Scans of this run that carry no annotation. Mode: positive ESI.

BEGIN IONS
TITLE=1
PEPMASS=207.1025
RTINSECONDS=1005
102.034 35
103.060 28
106.072 69
109.066 38
111.087 20
113.040 45
115.051 100
116.061 41
118.060 19
119.042 40
122.074 27
123.023 32
123.080 46
127.025 24
140.061 32
142.085 23
144.910 9
146.094 48
165.081 41
END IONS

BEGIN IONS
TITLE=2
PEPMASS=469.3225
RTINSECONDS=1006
105.068 7
109.098 7
133.094 6
283.178 18
339.283 8
355.262 35
356.263 10
374.275 4
379.291 5
380.314 9
381.316 7
397.307 21
399.311 10
413.294 4
414.303 100
415.304 43
416.311 10
417.329 6
432.309 17
435.327 22
436.330 5
451.279 5
END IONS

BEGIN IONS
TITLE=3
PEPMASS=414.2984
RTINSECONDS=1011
105.070 24
107.084 35
134.092 43
135.056 25
144.039 26
145.096 24
255.096 24
285.122 20
291.086 25
293.221 22
300.219 21
322.374 19
331.167 21
334.296 22
337.120 31
339.255 33
352.153 100
363.139 96
364.131 58
395.160 29
412.161 32
412.328 24
END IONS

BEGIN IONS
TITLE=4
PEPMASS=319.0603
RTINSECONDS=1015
86.058 55
103.052 63
104.042 70
105.068 73
111.116 55
115.060 54
117.066 69
135.084 55
140.076 75
141.047 58
146.092 55
189.048 56
258.110 52
258.244 59
259.144 52
291.133 61
299.223 69
301.197 65
302.099 68
303.139 100
303.233 63
317.119 97
END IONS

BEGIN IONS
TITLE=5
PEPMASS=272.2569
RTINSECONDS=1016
91.045 1
94.064 1
95.006 1
95.078 2
103.062 1
104.067 19
105.049 2
106.084 1
108.053 1
120.041 1
130.068 1
136.058 1
149.998 1
155.069 2
206.263 1
256.093 1
257.137 1
258.134 1
270.266 1
272.259 100
END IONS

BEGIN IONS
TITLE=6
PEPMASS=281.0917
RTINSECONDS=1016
95.079 7
104.056 7
107.091 5
113.037 4
115.053 21
118.073 6
121.101 6
123.114 5
133.086 8
135.935 5
140.052 21
141.052 25
167.065 25
181.073 7
185.072 7
213.135 7
248.069 4
249.070 54
252.068 7
266.054 7
279.103 4
281.095 100
END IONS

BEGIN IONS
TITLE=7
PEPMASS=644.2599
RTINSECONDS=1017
257.135 7
281.097 18
287.092 7
300.202 7
327.085 7
339.259 11
347.187 8
349.201 15
351.086 7
351.234 7
367.139 9
394.117 8
397.231 8
401.110 9
459.265 8
478.115 7
548.144 7
611.431 17
625.260 7
641.349 10
642.462 100
644.264 100
END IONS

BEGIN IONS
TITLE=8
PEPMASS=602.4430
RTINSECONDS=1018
93.054 8
110.072 10
144.048 9
239.138 10
266.115 10
286.269 10
321.247 10
327.202 10
335.220 23
336.231 10
369.107 9
405.159 9
415.252 37
425.226 9
439.286 9
511.138 9
559.326 10
567.421 100
568.406 37
583.307 12
600.288 22
600.419 31
END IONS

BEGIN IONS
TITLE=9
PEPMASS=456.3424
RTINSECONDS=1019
105.070 27
109.073 8
112.108 7
114.087 24
118.062 6
253.191 15
271.087 8
271.204 100
272.205 11
274.191 7
291.147 7
347.260 11
353.136 11
355.265 20
356.267 12
364.257 8
383.231 8
394.308 38
395.319 21
413.234 8
421.245 13
454.231 15
END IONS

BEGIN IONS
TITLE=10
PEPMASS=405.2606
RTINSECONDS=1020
119.092 34
275.185 36
279.237 33
288.088 40
330.070 21
341.248 19
343.087 21
345.207 26
346.138 19
351.219 20
352.213 26
354.251 21
357.058 28
359.260 25
360.150 20
372.275 21
373.111 22
374.103 33
386.281 23
387.244 100
403.138 52
405.256 60
END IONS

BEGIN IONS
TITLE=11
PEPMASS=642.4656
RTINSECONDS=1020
96.037 3
98.093 5
130.065 5
272.061 3
284.069 3
298.126 3
313.083 4
313.967 3
327.210 3
333.204 3
336.088 3
355.255 7
366.162 3
367.159 6
371.276 3
593.393 3
606.411 4
611.439 5
627.307 3
639.400 4
640.421 8
642.471 100
END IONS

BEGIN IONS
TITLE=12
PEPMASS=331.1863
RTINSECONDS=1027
95.009 15
105.067 14
107.081 42
109.099 20
117.065 19
119.081 17
121.100 11
130.073 14
131.075 11
135.077 12
145.098 11
266.149 14
268.093 11
273.111 17
275.110 13
279.238 33
282.902 13
297.148 13
311.096 18
311.225 19
329.113 30
331.188 100
END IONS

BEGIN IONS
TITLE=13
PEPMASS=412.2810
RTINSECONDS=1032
104.052 13
115.053 13
133.102 13
135.062 17
263.140 13
265.187 15
276.037 13
279.229 14
311.040 13
341.277 45
347.123 19
357.298 23
363.136 100
364.136 14
364.299 19
379.291 17
381.147 18
383.037 15
395.316 14
397.292 20
410.176 16
410.344 23
END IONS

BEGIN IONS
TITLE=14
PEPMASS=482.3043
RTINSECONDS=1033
105.073 5
107.081 6
131.089 5
145.103 7
147.115 6
265.184 4
283.173 18
305.166 6
329.183 4
353.245 44
354.241 6
411.256 26
413.271 29
413.385 5
428.331 5
429.262 100
430.265 33
431.275 19
446.344 6
447.295 5
449.352 4
480.294 5
END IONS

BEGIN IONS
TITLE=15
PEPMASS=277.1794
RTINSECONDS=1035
93.066 33
94.059 17
95.081 47
96.080 11
107.083 17
115.045 13
121.066 60
122.103 26
136.088 26
248.085 17
259.195 20
260.172 20
261.115 27
274.888 9
275.160 11
277.184 100
END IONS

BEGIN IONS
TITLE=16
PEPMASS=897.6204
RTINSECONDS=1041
306.203 2
321.259 10
322.266 2
337.250 2
338.246 2
339.267 19
340.275 5
355.267 3
412.282 3
414.301 73
415.303 34
416.308 5
430.295 6
431.296 5
432.311 24
433.317 10
434.314 3
448.306 14
449.312 9
450.323 100
451.326 46
452.324 12
END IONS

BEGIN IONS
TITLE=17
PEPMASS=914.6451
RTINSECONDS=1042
339.265 3
412.283 2
413.284 2
414.300 18
415.305 7
430.295 10
431.306 8
432.305 6
448.307 8
449.309 7
450.320 24
451.322 7
452.325 3
465.331 6
466.340 4
467.335 3
468.362 3
470.287 100
471.291 12
472.300 2
899.631 6
900.644 5
END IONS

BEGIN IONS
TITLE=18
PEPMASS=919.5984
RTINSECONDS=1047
329.176 5
403.340 5
416.305 5
431.295 7
448.289 7
449.299 6
455.341 6
470.080 6
470.291 100
471.289 81
472.298 98
473.308 36
473.933 5
474.153 9
475.141 8
487.381 6
501.117 5
545.356 5
583.217 5
627.217 5
905.707 12
916.658 9
END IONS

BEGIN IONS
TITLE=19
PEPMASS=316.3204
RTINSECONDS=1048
105.065 4
106.082 4
107.090 2
110.091 2
110.990 2
111.112 2
115.069 2
131.074 2
141.076 2
164.011 2
189.876 2
256.115 2
257.119 2
265.286 3
273.070 2
273.142 3
283.236 2
284.090 5
298.140 3
301.088 2
314.152 2
316.317 100
END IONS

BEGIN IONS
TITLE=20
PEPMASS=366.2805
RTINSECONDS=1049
95.082 14
97.058 24
99.074 44
105.069 15
107.079 17
114.135 18
115.074 51
117.091 20
157.130 77
164.008 17
261.146 15
265.194 15
268.122 14
296.090 17
311.173 16
321.080 20
346.079 13
347.249 20
348.256 17
349.261 100
350.255 32
364.133 14
END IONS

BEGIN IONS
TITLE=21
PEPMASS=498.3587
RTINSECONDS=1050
105.084 50
109.088 71
131.039 68
271.164 47
294.213 50
301.130 50
311.162 69
323.008 47
324.141 68
325.156 53
339.090 66
349.128 47
355.257 100
373.304 47
426.317 47
464.288 50
481.145 68
481.382 50
492.098 47
492.255 65
496.080 67
496.302 81
END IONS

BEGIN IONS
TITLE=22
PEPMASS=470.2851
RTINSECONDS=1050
109.102 13
117.072 5
277.181 4
359.250 4
363.305 10
364.295 6
379.297 14
381.314 33
382.324 5
383.317 5
396.294 5
397.312 34
398.307 15
399.317 23
415.307 19
416.323 7
417.333 9
435.339 8
436.326 6
453.335 23
454.322 14
470.282 100
END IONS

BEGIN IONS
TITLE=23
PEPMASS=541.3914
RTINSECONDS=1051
154.078 33
256.087 28
270.111 30
271.113 30
291.195 46
302.227 36
317.119 39
347.098 54
351.268 30
366.085 47
380.303 30
396.125 31
397.133 55
397.345 38
398.118 46
489.332 39
507.358 30
522.349 36
524.406 49
525.359 29
539.248 87
539.302 100
END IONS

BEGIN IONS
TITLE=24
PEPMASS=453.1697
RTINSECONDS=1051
105.069 13
119.088 8
133.101 8
157.117 9
281.096 35
293.221 6
325.253 9
340.268 7
363.264 10
367.130 22
368.139 12
381.287 18
383.301 12
399.280 36
400.285 9
402.295 6
415.298 48
417.315 9
435.331 8
438.292 7
451.193 10
453.175 100
END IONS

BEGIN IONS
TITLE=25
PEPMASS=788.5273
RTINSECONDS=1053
207.050 5
215.184 5
270.067 5
308.140 5
339.264 5
383.192 8
385.270 6
386.124 6
399.198 5
401.111 7
402.339 6
403.249 5
412.275 6
418.238 5
424.309 11
435.101 6
448.295 9
456.225 6
632.365 5
672.155 5
771.485 9
788.530 100
END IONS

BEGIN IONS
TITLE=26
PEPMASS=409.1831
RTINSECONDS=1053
95.084 7
109.068 7
119.078 6
121.100 7
131.081 7
265.102 11
266.129 100
267.131 18
294.117 35
295.121 13
337.252 23
338.260 10
354.280 70
355.280 38
356.279 7
363.191 7
372.291 89
373.290 43
374.291 13
389.236 7
393.283 7
407.301 10
END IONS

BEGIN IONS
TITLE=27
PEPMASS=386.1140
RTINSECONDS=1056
105.078 5
111.995 7
116.050 20
117.077 6
129.041 4
129.994 15
144.045 40
157.070 5
259.178 5
271.082 4
272.047 36
273.040 16
280.113 5
284.067 7
340.113 100
341.116 23
342.115 6
351.250 5
369.244 11
384.171 8
384.394 5
386.111 10
END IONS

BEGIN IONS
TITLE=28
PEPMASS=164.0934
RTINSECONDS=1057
53.417 10
103.047 24
105.066 100
108.052 17
122.220 5
123.227 3
END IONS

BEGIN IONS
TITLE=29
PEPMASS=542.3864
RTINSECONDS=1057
103.058 19
107.049 19
117.084 19
121.100 28
133.084 26
294.109 18
311.194 27
371.215 18
377.207 21
428.255 21
438.299 24
463.207 18
476.057 18
494.128 22
505.358 20
507.305 19
508.322 28
525.366 30
526.367 18
540.182 19
540.352 28
542.389 100
END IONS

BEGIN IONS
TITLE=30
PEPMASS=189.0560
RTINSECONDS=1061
91.048 10
102.050 9
104.049 10
105.033 100
106.037 9
111.983 6
114.951 4
117.082 10
118.072 8
128.046 10
129.042 9
130.118 12
131.052 12
132.056 8
133.048 8
161.052 10
161.166 4
162.056 12
166.923 3
END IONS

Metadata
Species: Bacteria (unidentified marine isolate)
Mass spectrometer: micrOTOF-Q II
Preparation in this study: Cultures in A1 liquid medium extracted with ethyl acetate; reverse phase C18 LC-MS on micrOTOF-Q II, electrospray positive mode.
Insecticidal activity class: C
Medium: A1 liquid medium
Extract: ethyl acetate
Method: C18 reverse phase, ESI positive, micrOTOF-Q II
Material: bacterial culture extract
Title: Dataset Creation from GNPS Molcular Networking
